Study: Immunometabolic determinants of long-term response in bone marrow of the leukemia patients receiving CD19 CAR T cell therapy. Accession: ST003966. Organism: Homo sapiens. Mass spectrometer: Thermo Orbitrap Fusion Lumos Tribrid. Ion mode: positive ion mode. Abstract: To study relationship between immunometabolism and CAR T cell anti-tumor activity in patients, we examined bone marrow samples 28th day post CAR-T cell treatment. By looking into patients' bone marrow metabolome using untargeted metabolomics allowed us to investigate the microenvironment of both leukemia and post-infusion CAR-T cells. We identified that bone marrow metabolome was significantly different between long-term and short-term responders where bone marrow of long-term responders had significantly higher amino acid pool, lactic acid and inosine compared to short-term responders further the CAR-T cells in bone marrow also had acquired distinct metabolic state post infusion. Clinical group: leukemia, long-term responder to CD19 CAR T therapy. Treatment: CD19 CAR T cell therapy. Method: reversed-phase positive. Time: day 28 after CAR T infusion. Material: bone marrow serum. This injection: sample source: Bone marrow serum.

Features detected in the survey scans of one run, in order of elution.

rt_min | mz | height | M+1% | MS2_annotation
6.48 | 139.9822 | 9.8e6 | - |
6.49 | 680.3065 | 6.0e6 | 68 |
6.51 | 808.8328 | 1.3e7 | 85 |
6.52 | 840.7596 | 3.1e7 | 141 |
6.56 | 430.0915 | 4.5e7 | 18 |
6.56 | 254.0594 | 2.9e7 | 11 | C10H12N3O3S+
6.56 | 452.0736 | 9.1e6 | 17 |
6.61 | 481.2314 | 1.1e7 | 20 |
6.63 | 312.0651 | 2.5e7 | 13 | C12H14N3O5S+
6.67 | 313.1549 | 1.1e7 | 18 | C18H20N2O3 [M+H]+
6.71 | 264.1595 | 8.3e6 | 16 | C15H22NO3+
6.71 | 240.1806 | 7.3e6 | 10 | C10H26NO5+
6.72 | 251.1755 | 8.7e6 | 16 | Lidocaine-N-Oxide, C14H22N2O2 [M+H]+
6.76 | 260.1857 | 6.0e6 | 12 |
6.88 | 761.3826 | 4.1e7 | 42 |
6.89 | 381.1951 | 8.3e6 | 37 |
7.05 | 336.1156 | 1.5e7 | 17 |
7.05 | 663.2679 | 1.2e7 | 66 |
7.10 | 698.7865 | 3.8e7 | 71 |
7.14 | 797.3701 | 1.0e7 | 53 |
7.14 | 797.6204 | 8.5e6 | - |
7.15 | 645.5641 | 6.5e7 | 43 |
7.15 | 645.3136 | 5.1e7 | 91 |
7.15 | 860.0811 | 3.5e7 | 130 |
7.23 | 619.7517 | 3.1e7 | 62 |
7.23 | 1238.4947 | 1.6e7 | 65 |
7.23 | 638.7252 | 5.9e6 | 67 |
7.25 | 254.0602 | 2.2e9 | 11 | C10H12N3O3S+
7.25 | 276.0413 | 1.3e8 | 10 | C10H11N3NaO3S+
7.25 | 186.2217 | 4.7e7 | 13 | Tributylamine, C12H27N [M+H]+
7.25 | 529.0935 | 2.0e7 | 19 | C20H22N6NaO6S2+
7.25 | 156.0109 | 1.5e7 | 6 | C6H6NO2S+
7.25 | 190.0975 | 1.5e7 | 10 | C10H12N3O+
7.25 | 399.5590 | 1.2e7 | 45 |
7.25 | 160.0869 | 1.2e7 | 9 |
7.25 | 569.0388 | 8.1e6 | 28 |
7.26 | 147.0791 | 6.1e6 | - |
7.32 | 808.0484 | 5.3e7 | 126 |
7.32 | 202.2165 | 1.1e7 | 14 |
7.37 | 384.0825 | 3.5e7 | 18 | Pantoprazole, C16H15F2N3O4S [M+H]+
7.37 | 200.0376 | 6.1e6 | - |
7.38 | 368.0875 | 2.7e7 | 18 | Pantoprazole sulfide, C16H15F2N3O3S [M+H]+
7.38 | 163.1329 | 7.3e6 | - |
7.39 | 296.0702 | 5.3e8 | 13 |
7.39 | 318.0521 | 2.8e7 | 12 |
7.39 | 591.1328 | 7.5e6 | - | C12H13N3O4S [2M+H]+
7.39 | 613.1145 | 7.3e6 | - |
7.47 | 934.2582 | 6.9e6 | - |
7.47 | 794.2711 | 6.3e6 | - |
7.47 | 934.1409 | 6.2e6 | - |
7.50 | 527.2043 | 1.2e7 | 57 |
7.52 | 829.6973 | 2.5e7 | - |
7.52 | 737.6207 | 2.0e7 | - |
7.52 | 829.5721 | 2.0e7 | 74 |
7.52 | 948.0813 | 1.8e7 | - |
7.52 | 737.5093 | 1.5e7 | 85 |
7.52 | 948.2245 | 1.5e7 | - |
7.52 | 829.4468 | 1.3e7 | 144 |
7.52 | 947.9380 | 1.3e7 | 12 |
7.52 | 948.3675 | 1.1e7 | - |
7.52 | 737.9546 | 1.1e7 | - |
7.52 | 737.3981 | 1.0e7 | 208 |
7.52 | 804.9344 | 1.0e7 | - |
7.52 | 919.7815 | 9.7e6 | - |
7.52 | 663.9595 | 9.0e6 | - |
7.52 | 919.9246 | 7.4e6 | - |
7.52 | 804.8090 | 7.1e6 | 71 |
7.52 | 805.0596 | 6.9e6 | - |
7.52 | 947.7949 | 6.7e6 | 41 |
7.52 | 919.6382 | 6.7e6 | - |
7.53 | 829.8225 | 2.5e7 | - |
7.53 | 288.2173 | 1.5e7 | - |
7.53 | 664.0596 | 1.2e7 | - |
7.53 | 830.1983 | 9.7e6 | - |
7.53 | 948.5110 | 8.2e6 | - |
7.53 | 664.1598 | 7.8e6 | - |
7.53 | 663.8591 | 6.7e6 | 68 |
7.53 | 920.0678 | 6.4e6 | - |
7.54 | 1178.4401 | 1.8e7 | 8 |
7.54 | 1178.6908 | 1.8e7 | - |
7.54 | 1178.5655 | 1.7e7 | - |
7.54 | 1047.9489 | 1.0e7 | - |
7.54 | 1178.9409 | 9.7e6 | - |
7.54 | 1047.5036 | 9.3e6 | 140 |
7.54 | 1346.7885 | 7.8e6 | - |
7.54 | 1179.0662 | 7.7e6 | - |
7.54 | 1178.1910 | 5.9e6 | 92 |
7.54 | 1346.9304 | 5.7e6 | - |
7.55 | 1047.6148 | 1.3e7 | - |
7.55 | 1178.3150 | 1.2e7 | 135 |
7.56 | 1215.0770 | 4.5e7 | - |
7.56 | 1214.9518 | 4.4e7 | - |
7.56 | 1214.8262 | 3.6e7 | 13 |
7.56 | 1214.7013 | 2.8e7 | 125 |
7.56 | 1215.3273 | 2.5e7 | - |
7.56 | 1215.4527 | 1.9e7 | - |
7.56 | 1214.5759 | 1.4e7 | 69 |
7.56 | 1079.9577 | 1.3e7 | - |
7.56 | 1388.5151 | 1.2e7 | - |
7.56 | 1080.2921 | 1.1e7 | - |
